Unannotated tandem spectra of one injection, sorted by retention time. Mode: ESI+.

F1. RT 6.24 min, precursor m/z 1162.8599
mz: 1162.8522, 809.5886, 808.5870, 783.5704, 782.5681, 760.5737, 759.5722, 758.5704, 184.0735
INTENSITY: 3, 28, 54, 3, 3, 6, 54, 100, 12

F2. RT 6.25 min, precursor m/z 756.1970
mz: 753.6028, 185.0795, 184.0731, 125.0005
INTENSITY: 10, 13, 100, 3

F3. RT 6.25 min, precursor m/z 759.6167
mz: 757.1501, 185.0755, 184.0728, 125.0001, 86.0978
INTENSITY: 9, 42, 100, 10, 4

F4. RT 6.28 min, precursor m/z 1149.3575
mz: 1149.3518, 784.5983, 782.5656, 781.5568, 780.5613, 773.5970, 760.5679, 759.6181, 759.5923, 759.5672, 758.5707, 732.5526, 722.4641, 721.4843, 598.5164, 184.0745
INTENSITY: 53, 5, 44, 48, 56, 3, 12, 4, 11, 29, 100, 3, 7, 9, 4, 16

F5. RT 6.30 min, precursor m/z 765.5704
mz: 624.5081, 580.5394, 579.5359
INTENSITY: 9, 100, 14

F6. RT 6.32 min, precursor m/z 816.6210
mz: 758.5693, 184.0739
INTENSITY: 100, 27

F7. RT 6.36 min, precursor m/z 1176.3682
mz: 809.5907, 808.5859, 806.5568, 786.5834, 785.5992, 785.5606, 784.5858, 783.5822, 760.5914, 759.5717, 758.5756, 184.0731
INTENSITY: 6, 7, 6, 5, 15, 4, 100, 3, 3, 4, 5, 10

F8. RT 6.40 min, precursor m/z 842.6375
mz: 842.6379, 784.5862, 184.0735
INTENSITY: 21, 100, 14

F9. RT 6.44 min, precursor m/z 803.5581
mz: 803.5570, 800.9871, 796.5914, 786.5823, 784.6043, 784.5675, 782.6071, 774.0252, 773.5737, 763.4263, 750.4470, 675.4679, 675.4398, 640.2673, 601.5255, 601.4995, 528.3465, 504.3548, 503.3105, 502.3162, 478.3318, 345.2072, 220.1771, 219.1751, 185.0743, 184.0706, 163.0141, 86.1002
INTENSITY: 100, 1, 1, 1, 2, 2, 2, 1, 1, 1, 1, 1, 3, 1, 5, 2, 13, 4, 2, 3, 7, 1, 2, 2, 1, 6, 1, 1

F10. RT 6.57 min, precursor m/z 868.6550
mz: 868.6548, 810.6021, 769.6009, 768.5916, 184.0742
INTENSITY: 22, 100, 5, 8, 14

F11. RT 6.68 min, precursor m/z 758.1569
mz: 184.0737, 125.0004
INTENSITY: 100, 3

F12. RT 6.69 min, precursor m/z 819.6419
mz: 761.5887, 760.5849, 185.0770, 184.0741
INTENSITY: 100, 8, 6, 47

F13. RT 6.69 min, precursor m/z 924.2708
mz: 924.2695, 889.2352, 651.1465, 519.1368, 503.1076, 445.1183, 429.0886, 415.0370, 371.1015, 355.0696, 341.0176, 297.0819, 281.0519, 266.9993, 223.0638, 221.0856, 207.0322
INTENSITY: 100, 14, 2, 4, 4, 20, 25, 1, 29, 36, 12, 3, 9, 4, 3, 1, 1

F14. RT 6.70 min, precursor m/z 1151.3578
mz: 1151.3585, 783.5602, 782.5673, 761.5725, 760.5859, 723.5000, 723.4697, 599.4960, 446.1284, 357.0644, 184.0732
INTENSITY: 47, 9, 100, 8, 74, 4, 7, 6, 3, 5, 9

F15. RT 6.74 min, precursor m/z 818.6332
mz: 760.5856, 184.0740
INTENSITY: 100, 52

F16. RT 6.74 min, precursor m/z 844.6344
mz: 844.6272, 786.6008, 184.0734
INTENSITY: 55, 100, 18

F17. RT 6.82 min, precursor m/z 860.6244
mz: 860.6119, 787.6040, 786.6032, 786.5536, 761.6150, 760.5832, 603.5230, 524.3716, 506.3665, 502.3304, 184.0729
INTENSITY: 100, 15, 31, 1, 3, 2, 3, 3, 2, 2, 21

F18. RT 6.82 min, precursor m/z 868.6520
mz: 868.6583, 810.5980, 184.0735
INTENSITY: 13, 100, 12

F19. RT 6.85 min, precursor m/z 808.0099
mz: 805.9880, 788.6104, 787.6019, 786.5961, 749.5106, 749.4790, 651.5407, 625.5184, 603.5296, 503.3324, 185.0748, 184.0726
INTENSITY: 4, 29, 79, 100, 45, 9, 3, 34, 5, 3, 11, 76

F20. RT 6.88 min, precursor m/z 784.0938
mz: 185.0761, 184.0732, 124.9996
INTENSITY: 9, 100, 3

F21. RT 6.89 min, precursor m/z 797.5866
mz: 787.5986, 786.5989, 749.5136, 628.5389, 625.5159, 608.5703, 185.0765, 184.0733
INTENSITY: 4, 56, 8, 4, 7, 18, 13, 100

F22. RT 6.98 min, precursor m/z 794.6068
mz: 794.5980, 653.5515, 184.0734
INTENSITY: 100, 51, 15

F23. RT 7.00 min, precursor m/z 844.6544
mz: 786.6021, 745.5674, 604.5406, 184.0739
INTENSITY: 100, 4, 3, 18

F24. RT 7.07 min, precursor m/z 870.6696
mz: 870.6694, 812.6157, 184.0731
INTENSITY: 21, 100, 11

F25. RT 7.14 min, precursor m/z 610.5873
mz: 610.5830, 593.5043, 575.4943, 573.4931, 534.5244, 369.3515, 339.2800, 338.2749, 337.2741, 313.2645, 312.2610, 311.2602, 59.0627
INTENSITY: 20, 10, 100, 3, 3, 4, 5, 9, 4, 6, 6, 4, 5

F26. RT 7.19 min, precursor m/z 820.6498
mz: 762.6028, 761.5398, 721.5598, 580.5399, 184.0742
INTENSITY: 100, 4, 5, 7, 48

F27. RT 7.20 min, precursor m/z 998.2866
mz: 998.2900, 963.2542, 947.2172, 593.1622, 577.1242, 519.1428, 503.1101, 445.1223, 429.0891, 415.0339, 371.1031, 355.0706, 341.0218, 297.0866, 295.1051, 281.0528, 267.0013, 223.0652, 221.0853, 207.0332, 147.0659
INTENSITY: 100, 13, 1, 1, 1, 3, 8, 14, 17, 1, 22, 23, 7, 2, 1, 7, 3, 2, 2, 1, 1

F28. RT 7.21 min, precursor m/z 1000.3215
mz: 965.2542, 949.2242, 521.1331, 520.1317, 505.1080, 504.1109, 503.1094, 447.1196, 446.1203, 445.1207, 431.0880, 430.0921, 429.0910, 373.1009, 372.1013, 371.1029, 357.0707, 356.0740, 355.0705, 343.0172, 342.0174, 341.0189, 283.0511, 282.0524, 281.0511, 267.0005, 223.0640, 221.0895
INTENSITY: 97, 14, 18, 9, 32, 16, 40, 39, 22, 52, 50, 41, 65, 55, 34, 96, 49, 40, 100, 18, 15, 39, 14, 14, 27, 18, 11, 8

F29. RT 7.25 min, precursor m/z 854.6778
mz: 854.6664, 796.6217, 219.1707, 184.0743
INTENSITY: 22, 100, 6, 14

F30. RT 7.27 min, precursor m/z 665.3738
mz: 665.3740, 623.3263, 605.3160, 567.2673, 549.2698, 549.2488, 511.1974, 493.1998, 485.2873, 417.1586, 361.0953, 353.1944, 335.1808, 297.1270, 279.1113, 271.2059, 259.0756, 243.1773, 223.0519, 215.1423, 177.0926, 159.0819
INTENSITY: 48, 100, 36, 51, 4, 5, 6, 6, 6, 4, 6, 3, 4, 10, 8, 9, 4, 5, 5, 10, 4, 9

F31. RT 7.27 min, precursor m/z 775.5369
mz: 775.5420, 732.5073, 715.4617, 634.5342, 616.1729, 355.0648, 341.0242, 186.0770, 185.0774, 184.0756
INTENSITY: 97, 20, 7, 8, 28, 8, 6, 13, 33, 100

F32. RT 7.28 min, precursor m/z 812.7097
mz: 810.0705, 794.6642, 185.0765, 184.0738, 125.0008
INTENSITY: 6, 13, 33, 100, 6

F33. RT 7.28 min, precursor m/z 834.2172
mz: 834.2226, 775.5981, 775.5629, 774.5839, 651.5895, 650.5842, 447.1044, 445.1232, 429.0908, 371.1034, 355.0704, 341.0207, 297.0807, 281.0518, 267.0007, 223.0656, 207.0314
INTENSITY: 100, 2, 1, 6, 3, 6, 1, 17, 15, 40, 37, 12, 2, 11, 6, 5, 2

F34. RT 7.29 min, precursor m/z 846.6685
mz: 788.6180, 184.0744
INTENSITY: 100, 19

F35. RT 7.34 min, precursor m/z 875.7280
mz: 817.6407, 788.6141, 184.0747
INTENSITY: 24, 100, 19

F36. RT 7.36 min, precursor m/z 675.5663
mz: 617.1879, 546.3289, 184.0757, 59.0634
INTENSITY: 19, 12, 59, 100

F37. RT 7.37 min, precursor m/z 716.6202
mz: 716.6169, 698.5273, 681.5111, 617.1721, 609.2536, 575.5374, 462.2944, 452.3046, 392.2860, 378.2778, 356.9735, 339.2892, 325.2711, 100.1131, 83.0884
INTENSITY: 100, 2, 1, 2, 3, 12, 2, 1, 2, 15, 2, 35, 4, 32, 2

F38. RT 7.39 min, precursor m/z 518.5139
mz: 518.5161, 319.2908, 151.0970, 133.0834, 100.1140, 89.0625
INTENSITY: 100, 4, 65, 5, 7, 12

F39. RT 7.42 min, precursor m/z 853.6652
mz: 853.6718, 833.6420, 795.6509, 795.6152, 795.5939, 794.5975, 794.5375, 794.5171, 794.4888, 793.6094, 793.5263, 793.4882, 792.5303, 754.5762, 750.4716, 736.5532, 670.6064, 613.5637, 392.2974, 363.2938, 184.0724
INTENSITY: 100, 1, 2, 3, 1, 14, 1, 3, 1, 1, 8, 1, 1, 7, 1, 1, 12, 1, 2, 3, 3

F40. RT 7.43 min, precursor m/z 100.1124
mz: 100.1140, 83.0877, 55.0581, 53.0415
INTENSITY: 72, 77, 100, 4

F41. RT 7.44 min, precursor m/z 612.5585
mz: 612.5552, 595.5406, 579.1320, 579.1055, 577.5292, 577.4951, 491.0489, 417.0419, 415.0345, 402.9851, 401.9843, 400.9842, 369.3522, 357.0710, 356.0731, 355.0702, 326.9697, 312.2598, 283.0491, 282.0535, 281.0532, 268.9983, 267.9967, 267.0006, 223.0781, 222.0848, 221.0838, 147.0667
INTENSITY: 49, 10, 8, 7, 8, 11, 10, 13, 7, 19, 9, 13, 37, 100, 47, 58, 9, 9, 29, 13, 29, 17, 16, 29, 6, 9, 22, 6

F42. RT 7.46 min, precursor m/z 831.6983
mz: 831.6902, 813.6793, 773.6516, 184.0738
INTENSITY: 100, 1, 27, 24

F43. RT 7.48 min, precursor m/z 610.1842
mz: 610.1843, 577.1301, 489.0552, 415.0366, 400.9851, 371.1023, 355.0715, 326.9656, 281.0522, 267.0000, 221.0850, 147.0663
INTENSITY: 100, 3, 3, 7, 10, 3, 73, 3, 18, 16, 16, 4

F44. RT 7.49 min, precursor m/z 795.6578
mz: 736.5621, 612.5682, 184.0732
INTENSITY: 100, 51, 5

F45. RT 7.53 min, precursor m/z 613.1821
mz: 613.1817, 578.5118, 577.5304, 577.5163, 403.9782, 358.0911, 358.0698, 357.0867, 357.0654, 356.0706, 355.0721, 339.2897, 338.2788, 315.2770, 314.2729, 313.2761, 313.2580, 283.0450, 281.0496, 268.9897, 268.0096, 224.0814, 223.0954, 222.0839, 221.0886, 147.0670, 75.0448, 73.0467
INTENSITY: 100, 13, 6, 17, 6, 2, 19, 2, 17, 12, 5, 4, 3, 4, 9, 10, 2, 1, 2, 3, 1, 5, 3, 3, 10, 4, 1, 1

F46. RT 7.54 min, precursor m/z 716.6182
mz: 716.6171, 656.4750, 615.5024, 615.4765, 609.2831, 575.4903, 420.3184, 410.8142, 378.2797, 369.3547, 344.1809, 339.3096, 184.0724, 100.1137, 88.1118, 83.0831, 55.0587
INTENSITY: 100, 2, 6, 1, 8, 5, 4, 3, 2, 4, 2, 1, 1, 23, 1, 1, 1

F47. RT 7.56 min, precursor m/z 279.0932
mz: 279.0938, 219.0829, 219.0526, 219.0276, 201.0444, 159.0332, 158.9962, 158.0108, 149.0246, 98.9771
INTENSITY: 100, 16, 31, 7, 76, 19, 66, 8, 44, 70

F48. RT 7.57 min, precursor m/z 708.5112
mz: 708.5100, 667.2400, 663.4530, 607.3870, 551.3297, 495.2663, 439.2059, 383.1375
INTENSITY: 100, 8, 68, 44, 28, 20, 7, 2

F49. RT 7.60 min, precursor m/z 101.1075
mz: 84.0912, 60.0458, 59.0631, 56.0603, 55.0575, 54.0428
INTENSITY: 100, 6, 36, 86, 44, 20

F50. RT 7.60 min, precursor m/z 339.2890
mz: 339.2850, 297.2011, 219.0509, 219.0178, 158.9982, 114.9668, 111.0799, 98.9739, 67.0568, 57.0711
INTENSITY: 100, 15, 3, 43, 23, 2, 5, 11, 7, 3

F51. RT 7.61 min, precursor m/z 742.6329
mz: 742.6285, 689.5086, 601.5169, 579.5250, 344.1906, 337.2813, 184.0764, 184.0672, 100.1128
INTENSITY: 100, 2, 8, 4, 5, 9, 22, 5, 38

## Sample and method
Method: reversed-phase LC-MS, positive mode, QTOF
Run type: pooled QC
Dataset: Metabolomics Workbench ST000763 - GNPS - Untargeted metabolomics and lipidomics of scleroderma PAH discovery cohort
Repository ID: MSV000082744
